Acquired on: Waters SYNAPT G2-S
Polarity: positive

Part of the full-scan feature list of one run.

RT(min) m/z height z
1.18 375.188 6.3e2 -
1.18 170.118 5.7e2 -
1.18 121.077 5.2e2 -
1.24 341.047 3.6e3 -
1.24 171.088 3.5e3 -
1.24 199.108 3.5e3 -
1.24 150.056 3.2e3 -
1.24 221.065 2.4e3 -
1.24 267.078 2.3e3 -
1.24 300.051 2.0e3 -
1.24 143.035 1.9e3 -
1.24 169.134 1.5e3 -
1.24 242.102 1.5e3 -
1.24 276.181 9.4e2 -
1.32 125.024 3.5e3 -
1.32 218.048 2.9e3 -
1.32 136.932 2.3e3 -
1.32 253.116 2.2e3 -
1.32 185.093 2.0e3 -
1.32 237.086 1.9e3 -
1.32 238.960 1.8e3 -
1.32 274.166 1.7e3 -
1.32 301.053 1.6e3 -
1.32 209.129 1.5e3 -
1.32 196.060 1.3e3 -
1.32 269.059 1.1e3 -
1.32 215.103 1.1e3 -
1.32 287.100 8.7e2 -
1.32 413.265 7.1e2 -
1.32 164.930 6.1e2 -
1.32 207.075 5.5e2 -
1.38 140.083 3.7e3 -
1.38 167.032 3.2e3 -
1.38 262.012 3.0e3 -
1.38 365.045 2.9e3 -
1.38 156.114 2.8e3 -
1.38 187.058 2.7e3 -
1.38 219.124 2.4e3 -
1.38 359.037 2.4e3 -
1.38 173.045 1.1e3 -
1.38 208.060 1.0e3 -
1.38 215.053 8.4e2 -
1.38 135.056 6.5e2 -
1.46 251.137 2.6e3 -
1.46 159.065 2.4e3 -
1.46 423.088 1.6e3 -
1.46 186.057 1.6e3 -
1.46 406.097 1.2e3 -
1.46 187.108 1.0e3 -
1.46 255.097 6.8e2 -
1.52 279.095 3.6e3 -
1.52 244.062 3.4e3 -
1.52 152.108 2.8e3 -
1.52 132.045 2.7e3 -
1.52 201.074 2.5e3 -
1.52 158.082 2.2e3 -
1.52 242.046 2.2e3 -
1.52 322.039 2.2e3 -
1.52 295.090 2.0e3 -
1.52 258.041 1.7e3 -
1.52 243.074 1.5e3 -
1.52 250.959 1.1e3 -
1.52 190.934 9.9e2 -
1.52 144.992 6.6e2 -
1.57 155.082 2.8e3 -
1.57 169.062 2.7e3 -
1.57 273.059 2.6e3 -
1.57 125.072 2.1e3 -
1.57 289.089 1.3e3 -
1.57 113.964 1.3e3 -
1.57 179.119 1.1e3 -
1.57 195.912 9.5e2 -
1.65 226.070 3.7e3 -
1.65 125.024 1.5e3 -
1.65 137.988 1.2e3 -
1.71 286.071 2.8e3 -
1.71 240.086 2.5e3 -
1.71 533.238 1.7e3 -
1.71 469.094 1.6e3 -
1.79 224.091 3.1e3 -
1.79 249.134 2.6e3 -
1.79 292.085 1.8e3 -
1.79 200.072 1.6e3 -
1.79 270.096 1.4e3 -
1.85 299.111 3.2e3 -
1.85 253.118 3.2e3 -
1.85 254.139 3.1e3 -
1.85 122.026 2.9e3 -
1.85 215.140 2.8e3 -
1.85 140.071 2.4e3 -
1.85 194.118 2.1e3 -
1.85 283.076 1.8e3 -
1.85 307.164 1.8e3 -
1.85 234.077 1.8e3 -
1.85 287.106 1.4e3 -
1.94 125.060 3.6e3 -
1.94 351.069 3.5e3 -
1.94 178.123 3.3e3 -
1.94 172.097 3.2e3 -
1.94 378.080 3.0e3 -
1.94 326.088 2.9e3 -
1.94 222.113 2.4e3 -
1.94 193.097 1.5e3 -
2.00 243.085 3.5e3 -
2.00 160.076 3.5e3 -
2.00 218.082 3.1e3 -
2.00 262.108 3.0e3 -
2.00 227.140 2.9e3 -
2.00 453.099 2.6e3 -
2.00 297.180 2.2e3 -
2.00 253.069 2.1e3 -
2.00 266.137 2.0e3 -
2.00 266.102 1.9e3 -
2.06 328.175 3.4e3 -
2.06 127.040 3.4e3 -
2.06 439.121 3.1e3 -
2.06 152.033 2.7e3 -
2.06 231.112 2.7e3 -
2.06 252.123 2.6e3 -
2.06 417.136 2.5e3 -
2.06 297.094 1.7e3 -
2.06 413.105 1.6e3 -
2.06 415.121 1.6e3 -
2.14 443.152 3.7e3 -
2.14 369.115 3.2e3 -
2.14 135.081 3.2e3 -
2.14 415.156 3.1e3 -
2.14 117.071 2.0e3 -
2.20 163.076 3.2e3 -
2.20 233.128 2.9e3 -
2.20 175.112 2.1e3 -
2.42 295.152 3.1e3 -
2.42 209.079 3.0e3 -
2.42 139.076 2.7e3 -
2.42 443.187 2.7e3 -
2.42 276.084 2.7e3 -
2.42 195.100 2.7e3 -
2.42 255.120 2.2e3 -
2.42 284.150 1.5e3 -
2.48 469.203 3.3e3 -
2.48 165.091 3.3e3 -
2.48 161.097 2.4e3 -
2.48 207.138 2.3e3 -
2.48 351.141 2.0e3 -
2.48 417.173 1.8e3 -
2.48 277.142 1.6e3 -
2.54 453.172 3.2e3 -
2.54 279.084 3.2e3 -
2.54 471.183 3.0e3 -
2.54 253.105 2.8e3 -
2.54 379.172 2.4e3 -
2.54 290.141 2.4e3 -
2.54 298.071 2.3e3 -
2.54 189.091 2.2e3 -
2.54 291.121 1.6e3 -
2.54 267.157 1.5e3 -
2.54 151.112 1.4e3 -
2.54 109.102 1.3e3 -
2.54 187.149 1.3e3 -
2.54 467.149 1.2e3 -
2.62 346.132 3.5e3 -
2.62 345.209 2.9e3 -
2.62 281.136 2.8e3 -
2.62 455.187 2.7e3 -
2.62 268.115 2.6e3 -
2.62 293.137 2.5e3 -
2.62 107.086 2.4e3 -
2.62 339.179 2.3e3 -
2.62 131.086 2.1e3 -
2.62 294.137 1.5e3 -
2.62 343.135 1.3e3 -
2.62 141.018 1.2e3 -
2.62 249.148 1.0e3 -
2.62 219.175 1.0e3 -
2.62 143.086 9.8e2 -
2.68 137.097 2.7e3 -
2.68 384.135 2.6e3 -
2.68 163.112 1.7e3 -
2.68 175.076 1.3e3 -
2.68 145.065 1.1e3 -
2.76 209.154 1.1e3 -
2.76 157.102 8.9e2 -
2.82 151.076 2.8e3 -
2.82 279.093 1.7e3 -
2.82 191.143 1.1e3 -
2.91 175.149 2.5e3 -
2.91 111.081 2.2e3 -
2.91 274.106 2.0e3 -
2.91 123.045 1.8e3 -
2.91 495.188 1.2e3 -
2.91 171.150 6.9e2 -
2.96 307.116 3.6e3 -
2.96 295.152 3.3e3 -
2.96 183.102 2.9e3 -
2.96 325.162 2.4e3 -
2.96 421.110 2.3e3 -
2.96 383.168 1.4e3 -
2.96 161.133 1.3e3 -
2.96 303.086 1.2e3 -
2.96 317.215 1.1e3 -
2.96 459.184 7.9e2 -
3.02 311.183 3.6e3 -
3.02 451.158 3.4e3 -
3.02 275.126 2.6e3 -
3.02 217.123 2.0e3 -
3.02 297.168 1.9e3 -
3.02 263.129 1.9e3 -
3.02 173.133 1.5e3 -
3.02 279.158 1.1e3 -
3.02 171.117 8.3e2 -
3.02 365.193 6.5e2 -
3.10 265.143 2.9e3 -
3.10 405.116 2.4e3 -
3.10 339.143 1.3e3 -
3.10 123.117 9.4e2 -
3.16 235.095 2.7e3 -
3.16 123.081 2.5e3 -
3.16 173.096 2.0e3 -
3.16 126.092 1.9e3 -
3.16 287.126 1.8e3 -
3.16 132.081 1.5e3 -
3.16 187.113 8.5e2 -
3.16 412.166 8.2e2 -
3.24 231.100 2.2e3 -
3.24 485.197 7.8e2 -
3.24 411.125 7.5e2 -
3.30 245.080 2.8e3 -
3.30 253.105 2.4e3 -
3.30 323.158 2.3e3 -
3.30 337.163 2.3e3 -
3.30 401.114 2.1e3 -
3.30 175.149 2.0e3 -
3.30 357.189 1.4e3 -
3.30 279.120 1.3e3 -
3.30 273.167 8.7e2 -
3.30 414.269 7.7e2 -
3.30 255.157 7.0e2 -
3.38 449.178 3.4e3 -
3.38 353.121 2.4e3 -
3.38 233.154 2.1e3 -
3.38 201.956 1.3e3 -
3.38 371.169 1.2e3 -
3.38 261.148 1.1e3 -
3.38 341.156 1.0e3 -
3.44 209.079 3.6e3 -
3.44 135.045 2.9e3 -
3.44 203.108 2.4e3 -
3.44 125.097 1.9e3 -
3.44 291.171 1.9e3 -
3.44 292.118 1.7e3 -
3.44 254.141 1.6e3 -
3.50 221.080 3.5e3 1
3.50 305.136 2.8e3 -
3.50 447.197 2.3e3 -
3.50 229.141 2.0e3 -
3.50 303.170 1.1e3 -
3.50 237.043 7.9e2 -
3.50 400.168 6.9e2 -
3.58 347.223 3.6e3 -
3.58 151.076 3.5e3 -
3.58 365.120 3.2e3 -
3.58 225.044 2.8e3 -
3.58 427.229 2.5e3 -
3.58 309.168 2.0e3 -
3.58 282.132 1.6e3 -
3.58 506.203 1.5e3 -
3.58 149.060 1.2e3 -
3.58 395.078 9.1e2 -
3.64 183.101 3.1e3 -
3.64 326.197 3.1e3 -
3.64 293.172 2.5e3 -
3.64 152.986 6.3e2 -
3.72 167.107 3.3e3 -
3.72 121.102 3.2e3 -
3.72 514.075 3.1e3 -
3.72 211.131 2.8e3 -
3.72 398.149 2.6e3 -
3.72 221.116 2.0e3 -
3.72 388.166 1.8e3 -
3.72 153.055 1.6e3 -
3.72 465.171 1.3e3 -
3.72 241.143 9.5e2 -
3.72 173.079 8.5e2 -
3.72 294.132 8.4e2 -
3.72 431.129 6.6e2 -
3.72 395.203 5.9e2 -
3.72 196.976 4.4e2 -
3.72 323.144 4.1e2 -
3.78 305.100 3.6e3 -
3.78 189.091 3.3e3 -
3.78 273.112 2.2e3 -
3.78 321.168 1.5e3 -
3.78 109.065 9.8e2 -
3.78 147.045 9.0e2 -
3.86 263.090 2.9e3 -
3.86 405.115 2.0e3 -
3.86 213.023 9.6e2 -
3.86 469.165 6.3e2 -
3.92 473.198 3.3e3 1
3.92 443.153 2.9e3 -
3.92 139.989 1.8e3 -
3.92 153.020 1.5e3 -
3.92 308.149 5.3e2 -
3.97 441.211 2.8e3 -
3.97 342.201 6.3e2 -
4.05 215.128 2.6e3 -
4.05 179.065 6.3e2 -
4.05 223.170 5.5e2 -
4.05 463.157 5.2e2 -
4.11 467.153 3.2e3 -
4.11 397.145 3.1e3 -
4.11 548.270 2.7e3 -
4.11 133.065 2.6e3 -
4.11 233.077 2.5e3 -
4.11 182.058 2.1e3 -
4.11 139.007 1.7e3 -
4.11 209.048 1.4e3 -
4.11 465.135 1.3e3 -
4.11 435.199 1.2e3 -
4.11 351.142 9.0e2 -
4.11 414.268 5.7e2 -
4.19 167.107 2.7e3 -
4.19 122.028 2.5e3 -
4.19 140.069 2.4e3 -
4.19 237.111 1.7e3 -
4.19 335.147 1.7e3 -
4.19 296.186 1.7e3 -
4.19 523.253 1.2e3 -
4.19 207.138 9.2e2 -
4.25 172.976 3.6e3 -
4.25 231.138 3.5e3 -
4.25 413.141 3.3e3 -
4.25 223.132 3.2e3 -
4.25 249.148 2.9e3 -
4.25 199.022 2.6e3 -
4.25 326.081 2.6e3 -
4.25 105.071 2.4e3 -
4.25 285.185 2.3e3 -
4.25 219.138 2.3e3 -
4.25 123.081 2.2e3 -
4.25 141.018 2.2e3 -
4.25 353.158 2.0e3 -
4.25 245.154 1.7e3 -
4.25 154.967 1.1e3 -
4.25 340.176 1.1e3 -
4.25 187.112 1.1e3 -
4.25 185.133 7.8e2 -
4.25 281.135 7.2e2 -
4.25 171.117 7.0e2 -
4.25 159.081 6.5e2 -
4.25 110.976 5.7e2 -
4.33 280.087 3.6e3 -
4.33 118.066 3.0e3 -
4.33 431.179 2.5e3 -
4.33 409.183 2.5e3 -
4.33 309.182 2.5e3 -
4.33 316.213 1.7e3 -
4.33 165.128 1.7e3 -
4.33 293.173 1.6e3 -
4.39 469.204 3.6e3 -
4.39 253.142 3.4e3 -
4.39 149.133 3.2e3 -
4.39 223.074 3.2e3 -
4.39 451.155 2.6e3 -
4.39 137.061 2.0e3 -
4.39 195.138 1.6e3 -
4.45 223.094 3.4e3 -
4.45 301.162 2.5e3 -
4.45 163.076 2.5e3 -
4.45 233.153 2.1e3 -
4.45 435.125 1.6e3 -
4.45 219.102 8.0e2 -
4.45 201.093 7.1e2 -
4.45 253.196 5.5e2 -
4.45 237.936 4.0e2 -
4.53 147.118 2.4e3 -
4.53 211.132 1.7e3 -
4.53 217.104 4.9e2 -
4.53 214.987 4.8e2 -
4.59 281.173 1.6e3 -
4.59 223.170 1.2e3 -
4.59 458.206 1.1e3 -
4.59 141.984 9.8e2 -
4.59 481.210 5.8e2 -
4.67 112.956 1.5e3 -
4.67 486.234 1.4e3 -
4.67 479.116 1.3e3 -
4.67 100.957 1.0e3 -
4.67 410.186 7.9e2 -
4.67 307.152 7.1e2 -
4.67 442.090 6.5e2 -
4.67 269.911 5.8e2 -
4.67 362.244 5.1e2 -
4.73 191.143 1.8e3 -
4.73 245.895 1.6e3 -
4.73 279.122 1.5e3 -
4.73 247.097 1.5e3 -
4.73 158.962 9.8e2 -
4.73 454.213 6.1e2 -
4.73 223.906 2.9e2 -
